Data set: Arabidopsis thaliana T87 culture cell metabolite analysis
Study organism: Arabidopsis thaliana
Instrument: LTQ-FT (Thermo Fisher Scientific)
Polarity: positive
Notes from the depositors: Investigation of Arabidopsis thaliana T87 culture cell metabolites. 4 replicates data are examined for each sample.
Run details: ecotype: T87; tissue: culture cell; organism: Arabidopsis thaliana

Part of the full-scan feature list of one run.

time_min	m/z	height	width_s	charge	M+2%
25.45	1045.576	5.4e4	6	3	-
25.45	392.343	2.0e4	6	-	-
25.45	392.593	1.2e4	5	-	-
25.46	729.276	1.6e4	5	-	-
25.46	1241.462	8.6e3	17	-	-
25.49	271.188	1.7e4	13	-	-
25.49	944.356	1.3e4	7	-	-
25.52	252.217	2.3e4	5	-	-
25.54	753.238	5.0e4	9	1	-
25.54	755.362	2.4e4	5	2	-
25.54	295.267	1.7e4	4	-	-
25.54	391.284	7.9e3	10	-	-
25.55	551.192	4.5e4	10	-	-
25.55	748.259	1.4e4	12	-	-
25.55	1227.349	1.1e4	6	-	-
25.57	1117.979	1.4e4	5	-	-
25.62	624.229	3.4e4	7	-	-
25.62	363.191	9.3e3	4	-	-
25.65	589.193	5.5e4	7	1	-
25.65	769.269	2.0e4	12	-	-
25.66	890.191	4.2e4	10	-	-
25.66	1467.290	2.9e4	10	1	-
25.68	974.877	3.3e4	10	-	-
25.68	930.795	2.7e4	12	-	-
25.68	1467.089	2.4e4	9	-	-
25.69	1023.725	3.9e4	3	-	-
25.69	538.229	1.9e4	12	-	-
25.71	503.192	3.0e4	7	-	-
25.71	853.058	2.6e4	11	-	-
25.71	1174.687	2.2e4	6	-	-
25.71	975.019	2.0e4	9	-	-
25.71	1223.077	1.9e4	9	-	-
25.71	1023.973	1.9e4	11	-	-
25.72	1023.567	4.0e4	8	-	-
25.72	1256.149	3.6e4	18	-	-
25.72	975.210	3.5e4	6	-	-
25.72	1256.006	3.0e4	12	-	-
25.72	1174.828	2.4e4	7	-	-
25.72	252.216	2.2e4	7	-	-
25.72	626.244	1.5e4	5	-	-
25.74	764.314	4.6e4	10	-	-
25.74	1077.387	4.0e4	6	-	-
25.74	890.412	3.7e4	10	-	-
25.74	1137.470	3.6e4	6	-	-
25.74	1204.260	3.4e4	10	-	-
25.74	974.828	3.4e4	9	-	-
25.74	1073.209	2.3e4	9	-	-
25.74	609.219	2.1e4	6	-	-
25.74	1204.322	2.0e4	6	-	-
25.74	1073.493	1.9e4	6	-	-
25.74	1023.619	1.8e4	11	-	-
25.75	853.101	3.6e4	6	-	-
25.75	1023.523	2.3e4	7	-	-
25.77	1256.437	4.3e4	10	-	-
25.77	853.143	3.8e4	8	-	-
25.77	1023.466	2.6e4	9	-	-
25.77	931.520	2.4e4	7	-	-
25.77	223.448	1.3e4	7	-	-
25.78	930.564	3.6e4	12	-	-
25.78	1174.973	2.7e4	11	-	-
25.78	765.318	2.2e4	10	-	-
25.78	853.358	1.9e4	6	-	-
25.78	266.232	1.9e4	15	-	-
25.80	1137.190	4.6e4	6	-	-
25.80	1099.630	3.6e4	15	-	-
25.80	1027.973	2.6e4	8	-	-
25.80	1077.707	2.5e4	9	-	-
25.80	1023.816	1.8e4	7	-	-
25.81	1256.865	3.1e4	14	-	-
25.81	1256.578	2.3e4	18	-	-
25.81	271.189	1.0e4	7	-	-
25.83	930.700	4.2e4	10	-	-
25.83	1256.722	2.6e4	17	-	-
25.83	1318.121	2.6e4	5	-	-
25.83	988.919	2.3e4	12	-	-
25.83	252.217	2.1e4	26	-	-
25.85	1099.503	4.8e4	5	-	-
25.85	930.746	4.5e4	6	-	-
25.85	1318.454	2.9e4	12	-	-
25.85	1099.255	2.8e4	10	-	-
25.85	1078.821	2.7e4	11	-	-
25.86	1045.918	3.5e4	5	-	-
25.86	890.235	3.1e4	11	-	-
25.86	1186.605	2.3e4	9	-	-
25.86	1186.912	2.2e4	7	-	-
25.86	1077.388	1.8e4	9	-	-
25.86	271.188	1.6e4	23	-	-
25.88	781.331	3.5e4	10	1	-
25.88	1046.117	3.3e4	9	-	-
25.88	1162.132	3.3e4	10	-	-
25.88	1078.642	2.7e4	5	-	-
25.88	1282.538	2.4e4	13	-	-
25.88	819.098	2.3e4	8	-	-
25.88	974.971	2.3e4	6	-	-
25.88	853.184	2.1e4	6	-	-
25.89	1307.774	4.4e4	9	-	-
25.89	1023.672	4.1e4	18	-	-
25.89	1099.753	3.7e4	10	-	-
25.89	930.657	3.2e4	21	-	-
25.89	1494.028	3.2e4	6	-	-
25.89	1493.884	2.8e4	7	-	-
25.89	1099.383	2.6e4	8	-	-
25.89	1186.803	2.0e4	9	-	-
25.89	1026.329	1.9e4	6	-	-
25.89	295.267	1.6e4	27	-	-
25.89	1164.468	1.4e4	7	-	-
25.89	1186.510	1.1e4	7	-	-
25.91	1306.898	3.9e4	6	2	-
25.91	1256.291	3.9e4	16	-	-
25.91	1494.315	3.0e4	11	-	-
25.91	1046.017	2.8e4	7	-	-
25.91	1161.905	2.4e4	6	3	-
25.91	1077.338	2.3e4	7	-	-
25.91	1318.673	2.0e4	7	-	-
25.91	1494.457	1.7e4	8	-	-
25.92	1307.147	4.3e4	11	2	-
25.92	1162.354	4.0e4	6	-	-
25.92	1162.019	3.9e4	7	-	-
25.92	1307.023	3.9e4	6	2	-
25.92	1077.601	3.5e4	6	-	-
25.92	266.232	2.2e4	28	-	-
25.92	1023.724	2.2e4	11	-	-
25.92	1046.216	1.9e4	7	-	-
25.92	1164.237	1.2e4	6	-	-
25.92	1482.634	1.2e4	10	-	-
25.94	1494.172	3.3e4	8	-	-
25.94	1186.705	3.3e4	15	-	-
25.94	1282.663	3.0e4	12	-	-
25.94	249.205	2.3e4	4	-	-
25.94	989.252	2.2e4	12	-	-
25.95	1307.899	3.0e4	7	-	-
25.95	1140.254	2.3e4	9	-	-
25.95	1045.815	1.7e4	7	-	-
25.95	294.267	1.1e4	9	-	-
25.98	1308.025	2.4e4	8	-	-
26.00	1162.466	5.5e4	4	-	-
26.00	1351.364	1.8e4	7	-	-
26.00	490.229	1.5e4	6	-	-
26.01	1351.220	3.2e4	7	-	-
26.01	271.188	2.0e4	14	-	-
26.03	295.267	1.6e4	8	-	-
26.04	1182.691	2.7e4	6	-	-
26.06	1181.940	4.9e4	9	-	-
26.06	1182.315	4.4e4	10	-	-
26.06	1350.647	3.1e4	6	-	-
26.08	1350.789	5.3e4	6	-	-
26.08	589.193	1.3e4	5	-	-
26.14	819.984	4.6e4	7	-	-
26.14	1350.931	3.7e4	13	-	-
26.17	1182.190	5.5e4	15	-	-
26.17	1081.659	5.4e4	5	-	-
26.17	819.804	5.1e4	4	-	-
26.17	1351.077	4.8e4	9	-	-
26.17	751.402	4.6e4	5	-	-
26.17	932.741	3.7e4	6	-	-
26.18	774.783	3.9e4	9	-	-
26.20	1175.493	4.7e4	10	-	-
26.21	1001.238	5.4e4	7	3	-
26.21	845.045	5.2e4	9	-	-
26.21	1040.287	4.8e4	7	-	-
26.23	772.699	5.1e4	11	-	-
26.23	1081.778	4.2e4	7	-	-
26.23	865.816	2.8e4	8	-	-
26.24	1045.775	5.0e4	4	-	-
26.24	1081.576	4.9e4	5	-	-
26.24	813.434	4.7e4	6	-	-
26.24	1045.704	3.4e4	7	-	-
26.24	914.988	2.8e4	7	-	-
26.26	845.170	5.4e4	15	-	-
26.26	770.888	5.0e4	10	-	-
26.27	901.617	5.1e4	8	-	-
26.27	915.052	3.4e4	6	-	-
26.29	778.292	5.0e4	8	-	-
26.29	819.804	4.1e4	5	-	-
26.29	271.188	2.1e4	30	-	-
26.30	813.934	3.5e4	7	-	-
26.30	901.213	3.1e4	4	-	-
26.36	718.308	2.8e4	9	-	-
26.38	965.584	3.1e4	6	-	-
26.38	769.886	1.7e4	5	-	-
26.39	872.402	3.6e4	12	-	-
26.39	861.520	3.5e4	8	-	-
26.41	813.377	4.0e4	10	-	-
26.41	845.198	3.7e4	5	-	-
26.41	860.403	2.3e4	5	-	-
26.42	914.112	3.2e4	15	-	-
26.42	1045.630	2.7e4	12	-	-
26.42	1264.298	2.3e4	7	-	-
26.44	975.186	3.1e4	5	-	-
26.46	974.986	3.8e4	9	-	-
26.46	932.393	2.4e4	11	-	-
26.49	933.504	3.4e4	9	-	-
26.49	975.055	3.4e4	8	-	-
26.49	528.209	1.9e4	10	-	-
26.49	1124.756	1.9e4	7	-	-
26.50	252.217	2.0e4	16	-	-
26.52	974.919	4.5e4	13	-	-
26.53	769.940	2.9e4	8	-	-
26.55	778.294	3.3e4	10	1	-
26.55	812.658	2.6e4	6	-	-
26.58	249.206	4.4e4	18	-	-
26.58	266.232	2.3e4	15	-	-
26.59	901.413	3.5e4	5	-	-
26.61	945.198	4.4e4	9	-	-
26.61	990.157	3.0e4	9	-	-
26.63	903.451	4.9e4	9	-	-
26.63	973.173	3.6e4	7	-	-
26.63	944.424	3.5e4	8	-	-
26.64	1038.965	5.5e4	5	-	-
26.64	1039.265	3.7e4	10	-	-
26.64	799.361	3.0e4	8	-	-
26.65	944.698	5.5e4	5	-	-
26.65	866.017	5.3e4	6	-	-
26.65	903.536	4.6e4	5	-	-
26.65	1038.817	4.0e4	3	-	-
26.65	944.743	4.0e4	8	-	-
26.65	1093.648	3.7e4	6	-	-
26.67	1093.386	3.0e4	8	-	-
26.67	822.298	2.3e4	12	-	-
26.67	628.240	2.2e4	10	-	-
26.67	1167.508	2.1e4	5	-	-
26.67	698.246	1.9e4	4	-	-
26.67	266.232	1.6e4	5	-	-
26.68	1093.595	4.4e4	8	-	-
26.68	865.845	3.5e4	6	-	-
26.68	973.087	3.2e4	5	-	-
26.70	989.443	5.1e4	14	-	-
26.70	1039.017	4.7e4	9	-	-
26.70	769.904	3.8e4	10	-	-
26.70	944.922	2.8e4	5	-	-
26.71	1061.365	3.0e4	5	-	-
26.73	866.097	5.2e4	8	-	-
26.73	865.972	4.9e4	15	-	-
26.73	865.931	4.7e4	11	-	-
26.74	1093.699	5.2e4	10	-	-
26.74	249.206	3.5e4	21	-	-
26.74	991.688	3.3e4	7	-	-
26.76	944.790	3.3e4	9	-	-
26.79	681.256	5.1e4	7	-	-
26.79	863.160	3.1e4	4	-	-
26.79	716.293	3.0e4	6	-	-
26.81	937.954	5.3e4	6	-	-
26.81	1026.996	4.3e4	5	3	-
26.81	863.078	3.4e4	5	-	-
26.81	1019.356	2.3e4	6	-	-
26.81	1135.316	1.9e4	7	-	-
26.82	980.543	5.4e4	15	-	-
26.82	980.816	5.1e4	5	-	-
26.82	1027.233	4.9e4	13	-	-
26.82	770.678	3.8e4	6	-	-
26.82	898.830	3.2e4	9	-	-
26.82	898.913	3.1e4	9	-	-
26.82	1079.545	2.8e4	10	-	-
26.84	862.837	3.2e4	6	-	-
26.84	266.233	2.3e4	15	-	-
26.85	863.117	5.5e4	6	-	-
26.85	937.824	5.4e4	7	-	-
26.85	1027.138	4.4e4	17	-	-
26.85	937.910	4.2e4	9	-	-
26.85	944.469	3.2e4	23	-	-
26.87	939.431	3.3e4	8	-	-
26.87	799.260	3.2e4	11	-	-
26.87	1135.362	1.8e4	7	-	-
26.88	698.245	2.9e4	6	-	-
26.90	980.769	5.2e4	6	-	-
26.90	1268.521	3.6e4	12	-	-
26.90	899.040	3.1e4	7	-	-
26.90	937.866	2.6e4	13	-	-
26.91	1018.040	4.2e4	5	-	-
26.91	898.873	4.0e4	13	-	-
26.91	1078.743	3.9e4	8	-	-
26.91	1078.443	3.7e4	10	-	-
26.94	938.214	5.5e4	14	-	-
26.94	898.955	3.3e4	9	-	-
26.94	1018.291	2.9e4	9	-	-
26.94	252.217	2.4e4	14	-	-
26.96	1135.259	2.8e4	14	-	-
26.97	862.960	4.4e4	6	-	-
26.97	894.261	2.5e4	5	-	-
27.00	980.722	1.8e4	5	-	-
27.03	1183.091	1.6e4	5	-	-
27.05	1007.942	1.8e4	5	-	-
27.06	1044.024	3.2e4	7	-	-
27.06	899.039	2.6e4	6	-	-
27.08	1027.186	2.0e4	7	-	-
27.11	898.911	5.1e4	6	-	-
27.11	626.208	2.2e4	8	-	-
27.13	313.112	1.4e4	5	-	-
27.14	980.589	3.9e4	10	-	-
27.17	252.216	2.0e4	8	-	-
27.17	926.345	1.3e4	6	-	-
27.20	249.206	3.8e4	27	-	-
27.22	252.217	2.2e4	14	-	-
27.25	1025.699	4.3e4	5	-	-
27.26	969.212	3.1e4	5	-	-
27.26	271.188	1.7e4	31	-	-
27.29	969.157	4.6e4	5	-	-
27.31	1025.934	3.9e4	5	-	-
27.31	1089.864	3.4e4	7	-	-
27.31	968.768	3.2e4	5	-	-
27.31	266.232	2.3e4	29	-	-
27.32	793.329	3.0e4	9	-	-
27.32	624.230	2.4e4	16	-	-
27.35	1027.331	4.8e4	5	-	-
27.35	969.049	4.1e4	6	-	-
27.35	1089.990	2.5e4	9	-	-
27.38	764.315	1.6e4	10	-	-
27.40	457.207	4.8e4	6	-	-
27.97	474.234	4.3e4	7	-	-
28.00	1201.221	5.1e4	5	-	-
28.06	1142.294	4.4e4	15	-	-
28.11	1124.473	4.0e4	5	-	-
28.12	1053.818	3.6e4	11	-	-
28.17	1204.145	4.0e4	13	-	-
28.34	989.471	5.3e4	5	-	-
29.18	249.206	3.8e4	12	-	-
29.26	1122.075	4.5e4	5	-	-
29.53	249.206	4.1e4	35	-	-
29.55	990.010	4.0e4	5	-	-
29.92	586.229	2.7e4	7	-	-
30.09	931.580	5.5e4	5	-	-
30.11	302.102	5.5e4	8	-	-
30.36	991.935	5.5e4	7	-	-
30.64	249.206	4.2e4	14	-	-
31.52	249.206	4.6e4	7	-	-
31.53	869.286	5.5e4	11	-	-
31.54	987.549	5.3e4	6	-	-
31.54	1086.302	5.1e4	6	-	-
31.59	835.968	4.7e4	5	-	-
31.86	1143.532	5.6e4	8	-	-
31.91	1086.251	5.6e4	8	-	-
32.01	869.081	3.8e4	6	-	-
32.09	944.916	3.4e4	5	-	-
32.12	249.206	3.7e4	14	-	-
32.33	869.325	5.0e4	7	-	-
32.33	1035.530	4.9e4	6	-	-
32.39	249.206	3.7e4	9	-	-
32.41	944.875	5.3e4	7	-	-
32.44	804.893	5.4e4	11	-	-
32.44	987.502	3.9e4	10	-	-
32.48	944.569	4.3e4	9	-	-
32.50	987.686	5.0e4	7	-	-
32.53	987.455	4.9e4	8	-	-
32.56	905.543	4.4e4	10	-	-
32.57	944.874	4.5e4	5	-	-
32.60	869.285	3.7e4	15	-	-
32.65	944.830	5.4e4	5	-	-
32.68	869.164	4.1e4	9	-	-
32.77	869.285	3.9e4	7	-	-
32.78	906.171	4.6e4	6	-	-
32.86	944.522	3.3e4	7	-	-
32.89	1086.506	5.5e4	7	-	-
32.97	1034.624	5.3e4	10	-	-
32.98	1086.306	5.4e4	8	-	-
33.00	905.421	5.1e4	7	-	-
33.01	271.188	2.9e4	9	-	-
33.03	944.873	5.4e4	10	-	-
33.03	987.911	4.3e4	11	-	-
33.04	906.174	4.1e4	6	-	-
33.07	905.294	5.5e4	16	-	-
33.07	944.699	4.6e4	17	-	-
33.10	1035.385	2.7e4	9	-	-
33.13	944.483	4.9e4	9	-	-
33.13	944.961	3.8e4	9	-	-
33.17	987.550	4.7e4	9	-	-
33.20	869.368	4.6e4	6	-	-
33.23	1206.891	3.1e4	8	-	-
33.23	271.188	2.6e4	12	-	-
33.26	1034.432	5.1e4	5	-	-
33.26	1055.823	5.0e4	9	-	-
33.29	987.458	4.1e4	7	-	-
33.29	1086.202	3.2e4	8	-	-
33.29	1034.763	2.8e4	6	-	-
33.32	987.732	4.7e4	15	-	-
33.33	987.639	5.3e4	16	-	-
33.33	944.612	4.2e4	21	-	-
33.35	1034.717	4.1e4	10	-	-
33.35	1034.622	3.8e4	16	-	-
33.38	869.320	4.3e4	6	-	-
33.39	869.287	5.1e4	12	-	-
33.39	987.870	4.1e4	10	-	-
33.44	1034.956	4.3e4	19	-	-
33.47	1086.254	4.5e4	6	-	-
33.50	1034.433	4.3e4	9	-	-
33.53	835.888	2.6e4	8	-	-
33.55	1034.814	4.0e4	12	-	-
33.56	944.743	4.5e4	11	-	-
33.56	869.402	4.4e4	5	-	-
33.58	1086.403	3.3e4	5	-	-
33.61	905.543	3.9e4	10	-	-
33.61	1035.482	3.4e4	7	-	-
33.64	1143.481	4.5e4	6	-	-
33.67	988.414	3.5e4	8	-	-
33.67	1143.533	2.9e4	12	-	-
33.70	1086.253	4.4e4	10	-	-
33.70	1086.456	4.3e4	15	-	-
33.73	905.418	4.8e4	6	-	-
33.75	1034.479	2.3e4	7	-	-
33.78	907.419	2.6e4	6	-	-
33.79	1034.670	3.3e4	9	-	-
